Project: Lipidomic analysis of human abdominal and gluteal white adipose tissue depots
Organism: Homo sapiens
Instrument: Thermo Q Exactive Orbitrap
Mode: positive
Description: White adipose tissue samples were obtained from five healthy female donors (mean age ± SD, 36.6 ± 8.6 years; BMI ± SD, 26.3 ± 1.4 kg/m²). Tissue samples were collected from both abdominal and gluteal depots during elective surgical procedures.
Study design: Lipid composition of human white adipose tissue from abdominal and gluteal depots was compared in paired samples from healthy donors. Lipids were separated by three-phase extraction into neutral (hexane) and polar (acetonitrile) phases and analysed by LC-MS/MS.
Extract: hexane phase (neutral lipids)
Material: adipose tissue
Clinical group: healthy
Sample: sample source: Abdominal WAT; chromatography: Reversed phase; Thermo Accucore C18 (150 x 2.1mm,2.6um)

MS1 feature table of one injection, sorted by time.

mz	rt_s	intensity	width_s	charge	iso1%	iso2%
408.2862	100	3.4e4	11	-	-	-
269.2481	102	2.5e5	16	-	-	-
367.8833	102	4.2e4	69	-	-	-
765.6448	102	3.2e4	43	-	-	-
270.2150	105	7.3e4	195	-	-	-
379.8566	105	6.5e4	206	-	-	-
646.4555	105	4.4e4	19	-	-	-
267.1726	108	1.0e6	11	-	-	-
337.2743	108	5.7e4	107	-	-	-
792.6725	108	4.7e4	144	-	-	-
315.2729	108	4.6e4	123	-	-	-
324.2175	110	1.6e6	11	1	21	-
317.1156	110	7.9e5	11	-	-	-
255.2324	110	9.7e4	552	-	-	-
385.8128	110	6.2e4	123	-	-	-
602.9313	110	4.4e4	35	-	-	-
712.6090	110	4.4e4	96	-	-	-
462.3305	110	4.2e4	24	-	-	-
315.2536	110	4.0e4	24	-	-	-
421.2335	113	4.2e5	11	-	-	-
444.3098	113	4.1e5	11	-	-	-
350.8930	113	1.5e5	123	-	-	-
273.1854	113	1.3e5	13	-	-	-
532.3857	113	6.5e4	251	-	-	-
486.8686	113	5.7e4	125	-	-	-
323.9323	113	4.6e4	67	-	-	-
420.8251	113	4.1e4	78	-	-	-
466.3645	116	4.8e4	85	-	-	-
257.1752	116	4.2e4	32	-	-	-
432.3330	116	3.5e4	70	-	-	-
418.8808	118	1.0e5	115	-	-	-
444.3326	118	9.1e4	21	-	-	-
400.3064	118	7.7e4	21	-	-	-
732.5488	118	6.7e4	29	-	-	-
688.5225	121	9.5e4	16	-	-	-
356.2791	121	6.5e4	61	-	-	-
766.5330	121	4.0e4	19	-	-	-
370.1292	121	3.7e4	21	-	-	-
644.4958	124	1.5e5	21	1	36	-
722.5067	124	1.1e5	19	-	-	-
421.2913	124	3.7e4	27	-	-	-
374.0638	124	3.3e4	21	-	-	-
509.3890	126	3.9e5	565	-	-	-
600.4693	126	2.6e5	19	1	34	-
479.2628	126	4.0e4	29	-	-	-
545.4618	126	3.8e4	53	-	-	-
311.1858	126	3.4e4	11	-	-	-
372.0667	126	3.1e4	24	-	-	-
556.4430	129	4.2e5	19	1	30	-
678.4800	129	2.0e5	16	1	41	28
362.8663	129	1.3e5	273	-	-	-
389.1126	129	1.1e5	29	-	-	-
642.4715	129	1.0e5	262	-	-	-
340.2490	129	9.4e4	16	-	-	-
368.2803	129	9.4e4	13	-	-	-
308.2801	129	7.4e4	59	-	-	-
297.0830	129	6.3e4	35	-	-	-
329.2329	129	5.7e4	29	-	-	-
367.2487	129	4.9e4	16	-	-	-
373.2758	129	3.6e4	24	-	-	-
503.8588	129	3.4e4	11	-	-	-
634.4539	132	3.8e5	16	1	37	-
294.8790	132	1.3e5	333	-	-	-
440.3184	132	4.4e4	104	-	-	-
652.4132	132	4.3e4	21	-	-	-
288.2903	132	3.3e4	13	-	-	-
590.4277	134	8.0e5	16	1	33	8
512.4169	134	6.7e5	19	1	32	-
279.1961	134	8.4e4	11	-	-	-
325.2376	134	7.1e4	157	-	-	-
468.3906	137	1.1e6	16	1	25	-
425.2155	137	6.8e5	11	-	-	-
403.2336	137	6.8e5	11	-	-	-
448.2917	137	3.8e5	11	-	-	-
376.3066	137	2.7e5	288	1	22	-
816.5699	137	2.5e5	667	-	-	-
305.2474	137	4.3e4	74	-	-	-
310.2233	137	3.9e4	29	-	-	-
791.5928	137	3.4e4	24	-	-	-
552.4119	140	1.4e6	557	1	33	-
596.4382	140	1.4e6	560	1	35	8
508.3857	140	1.3e6	554	-	-	-
640.4644	140	1.2e6	562	1	38	-
728.5173	140	6.8e5	749	1	42	-
439.3154	140	2.7e5	512	-	-	-
421.3364	140	1.8e5	267	-	-	-
686.4969	140	8.5e4	262	-	-	-
879.8195	140	5.5e4	80	-	-	-
407.3374	140	5.0e4	13	-	-	-
424.3641	142	1.2e6	16	1	25	-
323.2222	142	1.8e5	16	-	-	-
287.2222	142	9.9e4	27	-	-	-
369.2644	142	8.3e4	21	-	-	-
295.8840	142	6.9e4	221	-	-	-
507.3307	142	6.3e4	11	-	-	-
747.5672	142	4.7e4	35	-	-	-
396.3684	142	4.3e4	43	-	-	-
531.4096	142	3.8e4	53	-	-	-
380.3378	145	7.9e5	16	1	19	-
363.3111	145	2.2e5	19	-	-	-
441.3218	145	1.9e5	16	-	-	-
486.3799	145	1.7e5	19	-	-	-
463.3040	145	8.2e4	13	-	-	-
293.2480	145	7.6e4	16	-	-	-
395.7904	145	7.5e4	157	-	-	-
435.8712	145	4.4e4	75	-	-	-
315.1801	145	4.1e4	19	-	-	-
306.2432	145	4.0e4	115	-	-	-
780.6715	145	4.0e4	110	-	-	-
287.2420	145	3.6e4	27	-	-	-
340.2490	148	2.1e5	13	-	-	-
271.1545	148	9.2e4	24	-	-	-
329.2803	148	7.2e4	64	-	-	-
640.5167	148	3.7e4	51	-	-	-
397.2956	150	5.4e5	16	1	22	-
336.3114	150	3.7e5	19	1	23	-
442.3535	150	2.5e5	16	1	25	-
419.2776	150	1.4e5	16	-	-	-
368.2803	150	1.0e5	16	-	-	-
404.3380	150	4.1e4	85	-	-	-
398.3273	153	4.5e5	16	1	22	-
307.1909	153	3.6e5	11	-	-	-
375.2512	153	3.0e5	16	-	-	-
352.2476	153	2.2e5	13	-	-	-
510.3911	153	8.2e4	203	-	-	-
384.3115	153	6.5e4	40	-	-	-
291.2321	153	5.2e4	19	-	-	-
836.7346	153	3.7e4	27	-	-	-
611.5460	153	3.6e4	24	-	-	-
388.2623	156	1.3e6	11	-	-	-
331.2248	156	1.7e5	16	-	-	-
326.2694	156	1.1e5	19	-	-	-
554.4190	156	1.0e5	471	-	-	-
624.9435	156	5.5e4	64	-	-	-
668.4682	156	4.4e4	37	-	-	-
509.8757	156	4.4e4	66	-	-	-
371.2801	158	5.6e4	187	-	-	-
901.8058	158	4.2e4	51	-	-	-
388.3063	158	3.5e4	37	-	-	-
311.2950	161	2.6e5	11	-	-	-
356.3530	161	1.1e5	16	-	-	-
602.9306	161	6.0e4	96	-	-	-
646.4546	161	5.7e4	43	-	-	-
517.3942	161	5.0e4	19	-	-	-
794.7228	161	4.2e4	99	-	-	-
299.2222	163	1.2e5	13	-	-	-
448.4158	163	9.6e4	11	-	-	-
706.4539	163	9.2e4	11	-	-	-
427.2464	163	5.8e4	69	-	-	-
528.4261	163	4.8e4	107	-	-	-
482.8567	163	4.0e4	77	-	-	-
422.2909	163	4.0e4	16	-	-	-
300.2538	163	3.7e4	21	-	-	-
472.3643	166	1.1e5	27	-	-	-
624.4421	166	8.1e4	77	-	-	-
774.5497	166	5.7e4	181	-	-	-
592.3736	166	4.1e4	56	-	-	-
408.2307	169	3.2e5	13	1	22	-
363.1724	169	1.0e5	13	-	-	-
428.3377	169	8.6e4	24	-	-	-
385.1544	169	7.7e4	19	-	-	-
252.0506	169	7.4e4	13	-	-	-
548.3475	169	5.7e4	144	-	-	-
345.2642	169	4.0e4	21	-	-	-
690.4584	171	1.3e5	11	-	-	-
580.9176	171	7.2e4	104	-	-	-
557.4452	174	5.9e4	77	-	-	-
640.5164	174	4.7e4	37	-	-	-
356.2897	174	4.3e4	51	-	-	-
470.8533	177	6.5e4	198	-	-	-
279.0939	177	3.7e4	24	-	-	-
333.3350	177	3.5e4	19	-	-	-
570.4584	179	3.9e5	267	1	33	-
604.4434	179	2.6e5	13	-	-	-
323.2222	179	1.7e5	13	-	-	-
544.3863	179	1.1e5	29	-	-	-
356.3893	179	7.2e4	155	-	-	-
267.1598	179	3.6e4	21	-	-	-
530.3492	182	9.5e4	11	-	-	-
502.3178	182	9.2e4	11	-	-	-
491.1130	182	7.8e4	178	-	-	-
514.8789	182	7.7e4	106	-	-	-
558.9049	182	7.3e4	117	-	-	-
450.3219	182	6.6e4	104	-	-	-
834.6152	182	5.9e4	136	-	-	-
328.0820	182	3.5e4	43	-	-	-
526.4324	185	5.1e5	269	1	30	-
500.3594	185	1.4e5	16	-	-	-
261.1118	185	4.6e4	120	-	-	-
754.6197	185	3.5e4	45	-	-	-
560.4170	187	4.7e5	11	1	32	-
463.1317	187	4.1e5	24	1	34	27
330.3372	187	2.3e5	171	-	-	-
480.1584	187	2.2e5	24	1	39	-
508.1899	187	1.6e5	24	1	45	-
289.2743	187	1.4e5	83	-	-	-
485.1138	187	1.3e5	24	-	-	-
297.0830	187	1.1e5	24	-	-	-
371.1019	187	1.1e5	40	-	-	-
411.1728	187	1.0e5	48	-	-	-
456.2309	187	7.5e4	43	-	-	-
536.8920	187	7.0e4	120	-	-	-
501.0878	187	5.5e4	19	-	-	-
725.6128	187	3.7e4	16	-	-	-
464.3594	190	1.1e6	554	1	28	-
358.3685	190	5.1e5	61	1	25	12
380.3378	190	4.7e5	19	1	18	-
363.3109	190	1.9e5	19	-	-	-
530.3703	190	1.3e5	13	-	-	-
790.5896	190	9.3e4	197	-	-	-
703.5406	190	7.2e4	122	-	-	-
306.3005	190	6.8e4	93	-	-	-
314.3422	190	4.6e4	29	-	-	-
754.6546	190	4.4e4	126	-	-	-
260.1578	190	4.0e4	64	-	-	-
313.3664	193	1.1e5	519	-	-	-
341.2692	193	8.5e4	213	-	-	-
369.3846	193	6.0e4	43	-	-	-
284.3317	195	9.0e5	221	-	-	-
516.3908	195	6.8e5	11	1	31	-
482.4062	195	5.9e5	1024	-	-	-
319.2848	195	4.9e5	13	1	17	-
336.3113	195	4.7e5	16	1	25	-
388.2550	195	1.2e5	803	-	-	-
448.3396	195	8.5e4	195	-	-	-
427.3899	195	4.9e4	40	-	-	-
376.2702	198	2.9e5	11	-	-	-
352.3217	198	1.2e5	13	-	-	-
615.4873	198	1.1e5	109	-	-	-
753.6441	198	6.3e4	219	-	-	-
747.5667	198	5.4e4	64	-	-	-
252.0506	198	4.9e4	29	-	-	-
872.7727	198	4.1e4	16	-	-	-
742.5010	201	1.4e6	11	1	48	-
275.2586	201	3.3e5	16	-	-	-
292.2850	201	1.0e5	11	-	-	-
659.5143	201	8.8e4	160	-	-	-
492.8664	201	6.7e4	106	-	-	-
287.1487	201	3.9e4	16	-	-	-
698.5934	201	3.6e4	24	-	-	-
695.3929	203	1.6e6	13	1	45	16
702.4950	203	1.1e6	13	1	46	-
420.3329	203	6.9e5	552	-	-	-
472.3642	203	6.5e5	13	1	29	-
267.1231	203	2.2e5	11	-	-	-
721.3900	203	2.0e5	11	-	-	-
700.4592	203	1.8e5	11	-	-	-
412.3063	203	1.6e5	11	-	-	-
323.1855	203	1.0e5	11	-	-	-
320.3163	203	6.4e4	27	-	-	-
426.3248	203	6.1e4	107	-	-	-
905.8369	203	4.3e4	171	-	-	-
438.3798	206	7.6e5	149	1	26	-
315.2326	206	5.2e5	11	-	-	-
285.3351	206	1.9e5	195	-	-	-
688.4792	206	1.1e5	11	-	-	-
378.3218	206	1.0e5	16	-	-	-
385.3794	206	7.0e4	51	-	-	-
331.3406	206	4.9e4	61	-	-	-
672.4475	206	4.8e4	11	-	-	-
585.4773	209	4.2e4	21	-	-	-
337.2354	211	1.7e6	11	-	-	-
360.3115	211	1.0e6	11	-	-	-
332.2801	211	5.1e5	11	-	-	-
259.1910	211	1.5e5	8	-	-	-
328.3580	211	9.7e4	229	-	-	-
267.2324	211	5.4e4	51	-	-	-
333.3004	214	2.0e5	99	-	-	-
377.3270	214	1.3e5	219	-	-	-
356.2897	214	4.7e4	13	-	-	-
466.3642	214	4.2e4	21	-	-	-
428.3380	217	5.9e5	11	1	26	-
399.3584	217	5.2e4	21	-	-	-
385.1542	217	4.4e4	21	-	-	-
329.2802	217	4.3e4	19	-	-	-
394.3535	219	5.6e5	115	1	11	-
485.3614	219	3.8e5	16	1	27	-
430.3900	219	2.1e5	24	-	-	-
427.3580	219	1.8e5	16	-	-	-
508.4365	219	9.1e4	13	-	-	-
445.3684	219	6.9e4	27	-	-	-
425.2884	219	5.8e4	24	-	-	-
251.1647	219	4.4e4	29	-	-	-
636.5574	222	5.5e4	192	-	-	-
690.4977	222	4.3e4	16	-	-	-
654.3332	225	7.1e5	133	1	37	-
638.3098	225	7.0e4	77	-	-	-
755.5326	225	5.2e4	21	-	-	-
683.3678	227	1.2e5	176	-	-	-
628.4995	227	7.8e4	128	-	-	-
304.1548	227	4.5e4	27	-	-	-
916.7975	227	4.1e4	29	-	-	-
418.3172	230	2.9e5	8	-	-	-
446.3486	230	1.0e5	155	-	-	-
304.8961	230	7.1e4	243	-	-	-
865.7695	230	6.5e4	222	-	-	-
466.4267	230	6.3e4	11	-	-	-
482.8564	230	5.0e4	45	-	-	-
474.3435	230	4.7e4	37	-	-	-
271.1909	233	1.4e6	11	-	-	-
425.2308	233	1.3e6	11	-	-	-
384.3114	233	3.0e5	13	-	-	-
353.3422	233	2.1e5	16	-	-	-
398.4000	233	1.1e5	11	-	-	-
624.4594	233	8.0e4	32	-	-	-
656.3396	233	6.3e4	80	-	-	-
350.3271	235	3.3e5	109	1	21	-
370.3688	235	8.7e4	16	-	-	-
376.3261	235	7.2e4	91	-	-	-
256.2640	238	2.3e5	19	-	-	-
356.2786	238	4.9e4	24	-	-	-
682.3644	241	2.8e5	179	-	-	-
298.3474	241	1.8e5	163	-	-	-
429.1229	241	5.3e4	112	-	-	-
399.1788	243	5.7e5	471	1	23	-
300.2903	243	4.8e5	522	-	-	-
429.2618	243	7.4e4	99	-	-	-
460.2940	243	5.4e4	144	-	-	-
513.0957	243	5.2e4	120	-	-	-
754.6547	243	4.7e4	29	-	-	-
358.3686	246	5.7e5	80	1	25	-
584.4740	246	1.6e5	163	-	-	-
368.2204	246	1.2e5	144	-	-	-
337.2165	246	5.3e4	16	-	-	-
259.1331	246	5.2e4	43	-	-	-
518.3703	249	2.4e5	13	-	-	-
523.3252	249	1.5e5	11	-	-	-
477.0975	249	9.8e4	343	-	-	-
580.4349	249	7.3e4	21	-	-	-
541.4514	249	6.2e4	157	-	-	-
314.3424	249	6.0e4	27	-	-	-
672.5260	249	5.3e4	51	-	-	-
696.5792	249	4.8e4	22	-	-	-
337.2741	249	4.4e4	69	-	-	-
430.3901	251	2.2e5	30	-	-	-
733.5197	251	9.0e4	96	2	79	-
767.6600	251	5.6e4	187	-	-	-
607.0963	251	5.4e4	24	-	-	-
554.1773	254	1.8e6	19	1	50	30
371.1019	254	5.9e5	19	1	30	-
496.4218	254	2.9e5	168	1	30	-
582.2087	254	2.4e5	19	1	43	-
537.1509	254	1.7e5	16	-	-	-
711.5059	254	1.3e5	64	2	70	-
466.4113	254	8.2e4	78	-	-	-
572.4885	254	4.9e4	14	-	-	-
689.4932	257	1.6e5	104	2	111	-
328.0820	257	5.4e4	46	-	-	-
452.3956	259	3.5e5	131	1	25	-
645.4671	259	3.2e5	77	2	62	-
667.4800	259	2.2e5	91	2	72	-
372.0667	259	6.3e4	123	-	-	-
623.4539	262	3.1e5	117	2	68	-
453.2203	262	5.7e4	11	-	-	-
408.3693	265	4.0e5	69	1	28	-
601.4406	265	3.5e5	88	2	82	-
391.3424	265	1.0e5	48	-	-	-
338.3422	265	6.9e4	38	-	-	-
384.2082	268	8.7e5	517	-	-	-
459.2667	268	5.4e5	11	-	-	-
504.3243	268	3.2e5	11	-	-	-
363.2934	268	2.4e5	126	-	-	-
393.2909	268	1.6e5	19	-	-	-
578.0802	268	9.5e4	72	-	-	-
282.2797	268	9.3e4	144	-	-	-
270.3161	268	8.3e4	141	-	-	-
920.6893	268	8.0e4	96	-	-	-
847.7597	268	6.6e4	240	-	-	-
369.3847	268	6.2e4	40	-	-	-
295.2125	268	5.5e4	38	-	-	-
261.1115	268	5.2e4	64	-	-	-
398.1744	268	4.6e4	19	-	-	-
385.2353	270	1.0e5	75	-	-	-
430.8546	270	5.5e4	189	-	-	-
287.1490	270	5.4e4	11	-	-	-
364.3428	273	4.6e5	13	-	-	-
579.4278	273	4.1e5	101	2	69	-
347.3163	273	2.6e5	13	-	-	-
372.1668	273	6.3e4	147	-	-	-
400.2548	273	5.6e4	16	-	-	-
557.4145	276	4.4e5	85	1	16	-
392.2655	276	2.2e5	280	-	-	-
534.0536	276	1.7e5	78	-	-	-
814.0759	276	1.3e5	70	2	51	-
431.3844	276	1.3e5	75	-	-	-
519.7128	276	8.2e4	72	-	-	-
420.2969	276	6.9e4	54	-	-	-
549.0637	276	6.8e4	24	-	-	-
431.8589	276	6.5e4	203	-	-	-
535.4016	278	4.1e5	107	2	55	-
563.0700	278	1.7e5	64	3	90	-
770.5515	278	1.4e5	94	-	-	-
592.7552	278	7.7e4	72	-	-	-
385.2754	278	6.0e4	67	-	-	-
307.1906	278	5.6e4	27	-	-	-
528.4258	278	5.4e4	83	-	-	-
303.2900	281	2.8e5	13	-	-	-
270.2797	281	1.6e5	75	-	-	-
325.2720	281	1.4e5	16	-	-	-
835.5869	281	9.2e4	59	2	78	-
